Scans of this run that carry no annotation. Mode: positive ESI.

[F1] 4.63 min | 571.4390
strong (>30%): 89.0593
medium (5-30%): 72.0895 133.0874 134.0899 177.1129 178.1159 228.1617 284.1805
weak (<5%): 383.1960

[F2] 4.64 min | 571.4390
strong (>30%): 90.0630 133.0843 146.0903 177.1125 178.1164 183.1284 406.2501 554.4327 562.9130
medium (5-30%): 535.4535

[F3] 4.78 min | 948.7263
strong (>30%): 948.7194
medium (5-30%): 85.1014 309.1912 552.7821
weak (<5%): 931.6789

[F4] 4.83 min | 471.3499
strong (>30%): 87.0422 471.3448
medium (5-30%): 261.1461 368.1118 453.3209
weak (<5%): 408.0054

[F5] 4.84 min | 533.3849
strong (>30%): 533.3804
medium (5-30%): 207.1200 213.1102
weak (<5%): 474.2216

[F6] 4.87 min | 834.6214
strong (>30%): 834.6140
medium (5-30%): 104.1057 267.1798 335.2552 477.2226 635.3713 817.5980
weak (<5%): 281.0479 535.4171

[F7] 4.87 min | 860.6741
strong (>30%): 860.6647
medium (5-30%): 361.2628 487.3197 677.3884 801.4703
weak (<5%): 843.6372

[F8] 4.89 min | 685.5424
strong (>30%): 327.2262
medium (5-30%): 121.1039 294.9468 328.2288 382.0118 676.9931
weak (<5%): 229.1372

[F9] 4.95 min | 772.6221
strong (>30%): 71.0831 88.0738 89.0610 133.0834 177.1107 184.0708
medium (5-30%): 113.0580 199.1334 341.3408 756.5943

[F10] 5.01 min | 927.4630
strong (>30%): 927.4565
medium (5-30%): 283.0166 493.2538 851.4935 868.5150
weak (<5%): 151.1455 849.5039 850.5065

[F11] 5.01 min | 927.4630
strong (>30%): 927.4541
medium (5-30%): 553.2303 554.7775 893.5962 896.4440 908.4546

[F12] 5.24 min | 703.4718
strong (>30%): 207.0299 504.8897 703.4653
medium (5-30%): 71.0849 419.2358 504.3021 528.4859 587.3785 685.5128 686.5112

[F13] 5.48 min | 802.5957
strong (>30%): 184.0733
medium (5-30%): 60.0808 184.1157 661.4726 784.5856
weak (<5%): 283.2718

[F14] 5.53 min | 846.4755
strong (>30%): 846.4654
medium (5-30%): 184.0697 587.5120 651.5328 686.4568 699.2441 759.4238 787.4889 828.5480

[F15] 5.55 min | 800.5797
strong (>30%): 184.0753 800.5818
medium (5-30%): 782.5615 785.2037

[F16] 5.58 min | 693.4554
strong (>30%): 87.0985 221.0816 283.2800 693.4540
medium (5-30%): 139.0750 184.0739 282.2779 313.2719

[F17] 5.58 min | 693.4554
strong (>30%): 283.2805 693.4490
medium (5-30%): 184.0746 282.2786 677.4752

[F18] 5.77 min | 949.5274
strong (>30%): 949.5147
medium (5-30%): 286.3098 295.0960 505.1992 825.6313 909.4583

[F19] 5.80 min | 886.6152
strong (>30%): 627.5334
medium (5-30%): 161.1307 172.1187 341.3024 625.5063 639.5370 828.4402 828.5508 829.5601
weak (<5%): 119.0840

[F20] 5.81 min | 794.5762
strong (>30%): 794.5685
medium (5-30%): 184.0739
weak (<5%): 299.0755

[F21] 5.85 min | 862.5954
strong (>30%): 184.0732 677.5516 804.5533
medium (5-30%): 367.2632 603.5351 678.5494 805.5437
weak (<5%): 765.3402

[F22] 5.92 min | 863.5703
strong (>30%): 184.0719 603.5375 678.5537 679.5575 805.5599
medium (5-30%): 68.0580 185.0768 604.5347 680.6031 804.6101

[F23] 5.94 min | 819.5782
strong (>30%): 184.0730 819.5748
medium (5-30%): 185.0756 186.0760
weak (<5%): 759.4390 760.4414

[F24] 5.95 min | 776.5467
strong (>30%): 184.0722 776.5546
medium (5-30%): 717.4470
weak (<5%): 593.4608

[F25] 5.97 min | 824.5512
strong (>30%): 341.3011 421.2767

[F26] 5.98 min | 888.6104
strong (>30%): 184.0717 629.5505 830.5668
medium (5-30%): 83.0825 125.0953 335.2814 341.3075 627.5276 628.5469 629.9714

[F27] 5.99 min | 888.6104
strong (>30%): 184.0709 629.5477 830.5684
medium (5-30%): 184.0934 215.1630 355.0667 628.5324 831.5275
weak (<5%): 289.2544 583.3364

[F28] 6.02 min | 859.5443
strong (>30%): 184.0708 800.4632 859.5361
medium (5-30%): 185.0771 595.4755 719.5049 841.6790 842.4859

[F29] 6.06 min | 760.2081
strong (>30%): 184.0739 186.0777 281.0518 355.0684 371.0999
medium (5-30%): 185.0717 266.9965 282.0551 308.9157 429.0842

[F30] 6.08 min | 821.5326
strong (>30%): 184.0732 821.5280
medium (5-30%): 86.0952 162.9535 185.0766 186.0750 313.2760 762.4542 802.5341
weak (<5%): 637.4539

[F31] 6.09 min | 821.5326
strong (>30%): 184.0738 821.5248
medium (5-30%): 87.0974 124.9974 253.2474 761.4550 762.4581 802.5329
weak (<5%): 506.0835 740.5134

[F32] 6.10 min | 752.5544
strong (>30%): 184.0738
medium (5-30%): 341.2569 437.2065 548.4840 693.4474
weak (<5%): 467.3322

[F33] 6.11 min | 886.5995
strong (>30%): 184.0729 886.5947
medium (5-30%): 86.0956 185.0838 804.5462
weak (<5%): 124.9974 621.5052

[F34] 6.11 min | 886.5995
strong (>30%): 886.5939
medium (5-30%): 184.0749 804.5523 805.5490
weak (<5%): 621.4813 746.4475

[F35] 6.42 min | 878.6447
strong (>30%): 184.0725
medium (5-30%): 101.0592 573.3526 796.5239 862.6277

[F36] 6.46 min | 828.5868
strong (>30%): 184.0712
medium (5-30%): 85.0989

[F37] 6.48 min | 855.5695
strong (>30%): 184.0729 185.0733 673.5173 797.5057
medium (5-30%): 98.9840 146.9836 163.0162 199.1340 469.2784 506.3640

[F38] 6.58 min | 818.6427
strong (>30%): 677.5500 760.5856
medium (5-30%): 184.0720 678.5532 761.5913
weak (<5%): 86.0966 111.1143 678.4842

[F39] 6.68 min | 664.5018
strong (>30%): 496.2677 552.3321 608.3926 664.4978
medium (5-30%): 495.2635 551.3300 553.3315 607.3898
weak (<5%): 439.2057 497.2703

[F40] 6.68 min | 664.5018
strong (>30%): 552.3322 608.3964
medium (5-30%): 496.2711 497.2781 607.3894 609.3967
weak (<5%): 383.1359 551.3223

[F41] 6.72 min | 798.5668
strong (>30%): 132.0996 184.0764 618.5755 657.5917 739.4618 756.4907 780.6371 786.6069
medium (5-30%): 184.1029 785.9394

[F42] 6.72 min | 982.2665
strong (>30%): 355.0684 371.1027 429.0885 445.1219
medium (5-30%): 266.9977 281.0499 297.0811 298.0840 341.0163 356.0653

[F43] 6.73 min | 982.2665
strong (>30%): 355.0710 371.1003 982.2622
medium (5-30%): 73.0462 281.0494 297.0810 307.2772 372.0984 429.0840 445.1215

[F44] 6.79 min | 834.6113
strong (>30%): 184.0738 834.6166
medium (5-30%): 71.0712 649.5099 650.5706 693.5865 800.6540
weak (<5%): 697.6326

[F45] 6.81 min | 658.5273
strong (>30%): 161.1312 265.1948 385.2805
medium (5-30%): 93.0745 313.2776 320.7068 577.4773

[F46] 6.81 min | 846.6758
strong (>30%): 184.0740 788.6164
medium (5-30%): 123.1144 377.3332 489.0608 705.5774 706.5871 788.8885 789.6205
weak (<5%): 808.6337

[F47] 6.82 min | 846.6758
strong (>30%): 788.6162
medium (5-30%): 184.0700 705.5812 706.5887 789.6221
weak (<5%): 146.9837

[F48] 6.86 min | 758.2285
strong (>30%): 184.0748 221.0842 281.0518 341.0164 355.0678 429.0874
medium (5-30%): 73.0467 282.0509 503.1074 758.2195

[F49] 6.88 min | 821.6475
strong (>30%): 184.0738 762.5795 821.6486
medium (5-30%): 115.0737 680.5698 763.5800
weak (<5%): 185.0757 206.0560 681.5751 763.6396

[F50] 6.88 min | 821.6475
strong (>30%): 821.6517
medium (5-30%): 184.0750 638.5817 679.5574 680.5664 681.5878 762.5721
weak (<5%): 166.1144 521.4059 641.6003

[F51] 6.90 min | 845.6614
strong (>30%): 683.6373 845.6583
medium (5-30%): 86.0981 184.0735 233.2251 483.3513 662.5742 682.6324 786.5768 788.6129

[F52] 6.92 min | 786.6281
strong (>30%): 184.0732
medium (5-30%): 100.0485 385.3467 588.5794 768.6348
weak (<5%): 268.2623 577.7166 645.5815 646.5904 752.5837

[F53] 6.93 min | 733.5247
strong (>30%): 64.9778 100.1112 164.9897 184.0697 395.3650 591.5258
medium (5-30%): 715.6568

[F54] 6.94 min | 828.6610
strong (>30%): 184.0738
medium (5-30%): 171.1182 181.1013 185.0785 265.2690 647.6229 648.6284 666.6332 687.5930 810.6798

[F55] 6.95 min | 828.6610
strong (>30%): 184.0714 828.6503
medium (5-30%): 86.0944 203.1794 494.4366 545.4552 546.3905 554.4975 648.6229 810.6705

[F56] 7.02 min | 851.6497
strong (>30%): 851.6453
medium (5-30%): 184.0735 185.0804 792.5643 836.6595
weak (<5%): 595.4709 666.4439 816.6774

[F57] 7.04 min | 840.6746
strong (>30%): 184.0724
medium (5-30%): 313.2735 327.2883 469.1186 557.4042 642.6255 660.6188 781.5585 822.6724
weak (<5%): 146.9827

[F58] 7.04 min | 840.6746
strong (>30%): 100.1116 184.0734 185.0765 664.3096 822.6787
medium (5-30%): 660.6285 781.5699 838.6158

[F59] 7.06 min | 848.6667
strong (>30%): 848.6559
medium (5-30%): 115.0732 147.0770 183.1734 184.0723 666.6071 669.6492 686.6416 813.6597
weak (<5%): 511.3742

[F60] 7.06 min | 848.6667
strong (>30%): 848.6597
medium (5-30%): 259.2046 471.3465 494.8089 590.4889 666.6118 686.6589
weak (<5%): 549.6622 685.6547 813.6803

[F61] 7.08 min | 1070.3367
strong (>30%): 281.0492 355.0707 371.1006 429.0904 445.1189
medium (5-30%): 415.0372 430.0897 503.1038 648.4934 937.6735

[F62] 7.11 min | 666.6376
strong (>30%): 339.2894 340.2909 367.3210 369.3315 631.5588 648.6251 666.6395
medium (5-30%): 311.2902 649.5713 649.6401

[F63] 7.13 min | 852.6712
strong (>30%): 184.0718 521.1523 577.5122 580.4633 834.6835
medium (5-30%): 371.1035 672.6335 691.6495

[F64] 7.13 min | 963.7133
strong (>30%): 963.7056
medium (5-30%): 175.1452 216.1821 281.0488 495.3423 633.4632 661.4710 823.6624
weak (<5%): 331.2593 563.1143

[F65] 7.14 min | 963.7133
strong (>30%): 425.5159 928.7471 963.7027
medium (5-30%): 95.0840 651.5331 882.6309

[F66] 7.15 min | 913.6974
strong (>30%): 913.6843
medium (5-30%): 127.1090 187.1388 247.2419 596.6068 614.4455 614.4902 617.5063 860.7282 878.7336

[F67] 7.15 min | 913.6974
strong (>30%): 878.7260 913.6862
medium (5-30%): 79.0569 133.1000 337.2690 339.2885 585.4434 597.4915 600.5061 766.5988

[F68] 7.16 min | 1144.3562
strong (>30%): 355.0666 371.1001 445.1180
medium (5-30%): 223.0604 266.9964 267.9996 281.0496 341.0096 356.0714 429.0873

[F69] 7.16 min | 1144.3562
strong (>30%): 371.0984 1144.3428
medium (5-30%): 207.0325 281.0490 355.0710 429.0885 445.1199 503.1047 517.1290 519.1354

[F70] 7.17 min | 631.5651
strong (>30%): 71.0863 264.2673 265.2709 631.5584
medium (5-30%): 97.0641 125.0948 165.1273 252.2636 282.2842 339.2891

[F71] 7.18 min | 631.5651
strong (>30%): 631.5665
medium (5-30%): 107.0869 117.0920 264.2720 265.2719 283.2754 446.3088 596.5777 601.6071 613.6113

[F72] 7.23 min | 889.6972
strong (>30%): 889.6865
medium (5-30%): 551.4891 576.5004 598.4904 854.7314
weak (<5%): 434.3327 706.6376

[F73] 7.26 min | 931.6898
strong (>30%): 931.6791
medium (5-30%): 264.1820 338.2770 578.5146 754.6035
weak (<5%): 783.6677

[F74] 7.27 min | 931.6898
strong (>30%): 931.6778
medium (5-30%): 60.0432 649.5104 896.7367
weak (<5%): 686.4286

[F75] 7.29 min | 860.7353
strong (>30%): 549.4852 561.4488 563.4664 575.5045 615.4968
medium (5-30%): 184.0738 257.1382 547.4725 595.5082 860.7303

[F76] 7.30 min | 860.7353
strong (>30%): 245.2200 339.2832 547.4720 563.4640 575.5056 589.4866 590.4779 680.6544 843.7042 860.7374

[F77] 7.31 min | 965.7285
strong (>30%): 965.7159
medium (5-30%): 293.2248 367.2125 646.5460 651.5297 666.5180 709.4783 884.7041 930.7682 951.6759

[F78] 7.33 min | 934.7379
strong (>30%): 148.1186 209.1288 251.1808 277.2125 313.0980 448.2641 527.3010 569.4534 573.4891 638.4849

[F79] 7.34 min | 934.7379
strong (>30%): 248.1667 479.4102 575.4974 600.5149 637.4775 917.7172
medium (5-30%): 525.3896 635.4666 917.7863

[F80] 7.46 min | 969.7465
strong (>30%): 161.1328 367.2204 934.7811

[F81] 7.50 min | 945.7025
strong (>30%): 109.1000 945.7095
medium (5-30%): 81.0338 121.0501 221.0833 311.2286 910.7629
weak (<5%): 423.3343 609.3124 629.5376

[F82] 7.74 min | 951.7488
strong (>30%): 951.7441
medium (5-30%): 163.1129 647.5455 671.4948 935.7791

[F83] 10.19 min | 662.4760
strong (>30%): 551.3281 607.3888

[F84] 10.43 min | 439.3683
strong (>30%): 89.0614 283.1755 423.3326
medium (5-30%): 109.0993 133.0838 177.1105 239.1440 267.1743
weak (<5%): 221.1349 351.0999

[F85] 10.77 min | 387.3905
strong (>30%): 91.0538 296.3318
medium (5-30%): 369.3861

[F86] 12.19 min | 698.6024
strong (>30%): 85.1006 88.0476 105.0006
medium (5-30%): 69.0710 83.0870 97.0982 107.0144 357.2815 429.2986 675.4357

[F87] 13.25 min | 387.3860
strong (>30%): 91.0536 296.3309
medium (5-30%): 133.0849

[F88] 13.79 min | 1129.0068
strong (>30%): 843.0179 1007.0222
medium (5-30%): 515.0039 597.0090 679.0114 761.0088 925.0152 1006.4366 1009.5847 1089.0184

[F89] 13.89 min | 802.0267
strong (>30%): 268.9986 433.0037
medium (5-30%): 186.9922 228.9831 351.0000 392.9901 474.9919 515.0046 597.0076 679.0140

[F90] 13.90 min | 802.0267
strong (>30%): 268.9968 433.0038 515.0073 597.0098 638.9958 679.0138
medium (5-30%): 392.9894 516.0070 556.9965 720.9984

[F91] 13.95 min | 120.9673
strong (>30%): 94.0395
medium (5-30%): 67.0282

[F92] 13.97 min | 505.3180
strong (>30%): 505.3152
medium (5-30%): 319.2067 341.0193

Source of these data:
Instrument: 6560 Q-TOF LC/MS
Study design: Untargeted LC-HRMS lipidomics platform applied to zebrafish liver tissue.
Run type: pooled QC
Title: Lipidomics of zebrafish liver tissues
Tags: lipidomics
Accession: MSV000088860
